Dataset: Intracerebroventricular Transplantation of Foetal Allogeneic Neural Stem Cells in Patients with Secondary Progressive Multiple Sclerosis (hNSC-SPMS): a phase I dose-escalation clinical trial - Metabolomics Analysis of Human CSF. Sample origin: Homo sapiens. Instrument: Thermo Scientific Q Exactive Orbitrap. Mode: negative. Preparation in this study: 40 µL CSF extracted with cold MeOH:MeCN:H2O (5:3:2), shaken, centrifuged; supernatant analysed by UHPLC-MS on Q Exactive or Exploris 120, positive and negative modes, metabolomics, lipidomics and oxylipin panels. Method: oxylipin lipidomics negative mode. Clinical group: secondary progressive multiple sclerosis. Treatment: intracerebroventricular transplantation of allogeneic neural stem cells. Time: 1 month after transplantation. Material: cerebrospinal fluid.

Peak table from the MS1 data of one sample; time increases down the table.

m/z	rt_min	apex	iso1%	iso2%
419.978	2.16	1.6e5	28	45
451.988	2.16	1.5e5	35	16
291.903	2.16	1.4e5	-	-
307.948	2.16	1.3e5	-	-
310.931	2.16	1.0e5	-	-
150.008	2.16	7.8e4	-	-
146.922	2.16	7.4e4	-	-
227.016	2.16	6.5e4	-	-
375.053	2.16	6.2e4	-	-
307.932	2.16	5.9e4	-	-
308.993	2.16	5.6e4	-	-
304.933	2.16	5.1e4	-	-
267.964	2.16	4.9e4	-	-
499.949	2.16	4.6e4	-	-
496.014	2.16	4.5e4	-	-
441.959	2.16	4.5e4	-	-
315.920	2.16	3.8e4	-	-
246.967	2.16	3.8e4	-	-
381.026	2.16	3.7e4	-	-
335.889	2.16	3.6e4	-	-
299.150	2.16	3.4e4	-	-
221.975	2.16	3.3e4	-	-
312.935	2.16	3.1e4	-	-
306.931	2.16	2.9e4	-	-
232.976	2.16	2.8e4	-	-
253.974	2.16	2.8e4	-	-
285.135	2.16	2.8e4	-	-
410.896	2.16	2.8e4	-	-
443.957	2.16	2.7e4	-	-
267.073	2.16	2.7e4	-	-
412.897	2.16	2.7e4	-	-
241.217	2.16	2.7e4	-	-
227.201	2.16	2.6e4	-	-
463.899	2.16	2.4e4	-	-
255.936	2.16	2.4e4	-	-
357.156	2.16	2.4e4	-	-
351.915	2.16	2.3e4	-	-
345.156	2.16	2.2e4	-	-
211.046	2.17	2.6e5	-	-
281.010	2.17	2.2e5	-	-
265.965	2.17	9.9e4	-	-
253.015	2.17	9.8e4	-	-
355.047	2.17	7.9e4	-	-
145.086	2.17	6.8e4	-	-
308.931	2.17	6.0e4	-	-
151.005	2.17	4.9e4	-	-
255.124	2.17	3.7e4	-	-
229.011	2.17	3.4e4	-	-
293.969	2.17	2.9e4	-	-
324.925	2.17	2.6e4	-	-
212.045	2.17	2.5e4	-	-
255.822	2.17	2.5e4	-	-
305.969	2.17	2.5e4	-	-
290.905	2.17	2.1e4	-	-
256.934	2.17	8.4e4	19	-
243.124	2.17	8.1e4	-	-
215.009	2.17	5.5e4	-	-
241.108	2.17	4.7e4	-	-
168.102	2.17	4.2e4	-	-
197.082	2.17	2.9e4	-	-
150.012	2.17	2.6e4	-	-
413.894	2.17	2.3e4	-	-
299.935	2.18	3.1e5	-	-
307.984	2.18	2.8e5	-	-
355.988	2.18	1.4e5	-	-
349.917	2.18	5.9e4	-	-
315.929	2.18	3.6e4	-	-
541.266	2.18	2.9e4	-	-
329.161	2.18	2.6e4	-	-
327.145	2.18	2.4e4	-	-
297.939	2.18	2.3e4	-	-
160.998	2.18	2.2e4	-	-
359.946	2.19	8.8e4	-	-
307.969	2.19	6.8e4	-	-
311.960	2.19	6.0e4	-	-
225.113	2.19	3.5e4	-	-
345.959	2.19	3.4e4	-	-
271.119	2.19	3.4e4	-	-
168.989	2.19	3.2e4	-	-
315.145	2.19	2.6e4	-	-
324.016	2.19	2.4e4	-	-
313.941	2.19	2.1e4	-	-
269.140	2.19	2.3e4	-	-
224.032	2.20	3.9e4	-	-
121.028	2.21	1.4e5	-	-
422.071	2.21	5.6e4	-	-
213.113	2.21	5.1e4	-	-
271.940	2.21	3.0e4	-	-
185.100	2.21	2.8e4	-	-
327.976	2.21	1.1e5	-	-
329.973	2.21	7.3e4	-	-
348.034	2.21	5.5e4	-	-
134.894	2.21	5.4e4	-	-
363.953	2.21	3.5e4	-	-
338.005	2.21	2.9e4	-	-
365.951	2.21	2.8e4	-	-
214.145	2.25	1.3e5	-	-
222.679	2.25	5.9e4	-	-
138.019	2.25	5.7e4	-	-
539.251	2.25	4.3e4	-	-
582.142	2.25	4.1e4	-	-
240.064	2.25	3.2e4	-	-
340.965	2.25	1.8e5	-	-
311.003	2.25	1.1e5	-	-
459.999	2.25	9.2e4	34	-
257.103	2.25	5.2e4	-	-
296.959	2.25	5.0e4	-	-
309.014	2.25	4.9e4	-	-
331.009	2.25	4.9e4	-	-
285.003	2.25	4.7e4	-	-
167.019	2.25	4.2e4	-	-
327.932	2.25	4.0e4	-	-
179.071	2.25	3.3e4	-	-
507.960	2.25	2.9e4	-	-
188.100	2.25	2.8e4	-	-
333.933	2.25	2.7e4	-	-
101.932	2.25	2.6e4	-	-
283.119	2.25	2.4e4	-	-
290.941	2.25	2.4e4	-	-
167.071	2.25	2.2e4	-	-
571.112	2.25	2.2e4	-	-
173.045	2.25	2.1e4	-	-
287.942	2.25	2.1e4	-	-
339.956	2.26	3.1e5	11	11
535.997	2.26	3.0e5	38	24
277.016	2.26	2.9e5	-	-
365.904	2.26	2.4e5	24	73
242.038	2.26	2.0e5	12	-
287.045	2.26	1.7e5	-	-
243.036	2.26	1.5e5	-	-
226.007	2.26	1.5e5	-	-
279.013	2.26	1.2e5	-	-
227.004	2.26	1.0e5	-	-
485.978	2.26	8.9e4	28	-
330.935	2.26	7.4e4	-	-
343.962	2.26	7.0e4	-	-
294.958	2.26	5.8e4	-	-
383.983	2.26	4.7e4	-	-
209.079	2.26	4.7e4	-	-
331.071	2.26	4.1e4	-	-
278.015	2.26	4.0e4	-	-
183.102	2.26	3.7e4	-	-
389.939	2.26	3.1e4	-	-
335.961	2.26	3.1e4	-	-
125.096	2.26	3.0e4	-	-
375.933	2.26	3.0e4	-	-
342.963	2.26	2.8e4	-	-
385.980	2.26	2.5e4	-	-
324.992	2.26	2.4e4	-	-
283.086	2.26	2.4e4	-	-
299.044	2.26	2.2e4	-	-
239.903	2.26	5.9e4	-	-
223.375	2.26	5.9e4	-	-
291.016	2.26	5.7e4	-	-
369.898	2.26	4.3e4	-	-
332.923	2.26	3.4e4	-	-
332.933	2.26	3.0e4	-	-
236.912	2.26	2.6e4	-	-
187.097	2.27	2.5e5	-	-
245.947	2.27	5.3e4	-	-
169.086	2.27	4.0e4	-	-
286.970	2.27	3.3e4	-	-
172.105	2.27	2.7e4	-	-
594.123	2.27	2.6e4	-	-
153.091	2.28	3.7e4	-	-
297.244	2.28	3.4e4	-	-
273.135	2.28	3.1e4	-	-
743.140	2.28	2.3e4	-	-
133.065	2.28	5.3e4	-	-
136.893	2.28	3.1e4	-	-
229.996	2.29	2.5e5	-	-
207.931	2.29	9.3e4	-	-
450.056	2.29	4.6e4	-	-
245.140	2.29	3.9e4	-	-
145.966	2.29	2.3e4	-	-
498.094	2.30	3.4e4	-	-
333.963	2.30	3.3e4	-	-
182.896	2.30	2.3e4	-	-
149.060	2.30	2.2e4	-	-
255.822	2.30	2.2e4	-	-
171.102	2.31	2.5e5	-	-
146.922	2.31	7.1e4	-	-
263.009	2.31	2.6e4	-	-
297.075	2.32	3.4e5	9	36
385.964	2.32	2.1e5	17	71
361.024	2.32	1.9e5	18	16
406.021	2.32	1.4e5	21	-
395.992	2.32	8.6e4	-	-
506.037	2.32	8.0e4	-	-
150.988	2.32	7.0e4	-	-
350.995	2.32	6.8e4	-	-
351.131	2.32	6.4e4	-	-
364.022	2.32	5.6e4	-	-
576.116	2.32	5.0e4	-	-
421.940	2.32	4.6e4	-	-
341.065	2.32	4.6e4	-	-
404.042	2.32	3.5e4	-	-
429.011	2.32	3.3e4	-	-
243.088	2.32	3.3e4	-	-
612.093	2.32	3.3e4	-	-
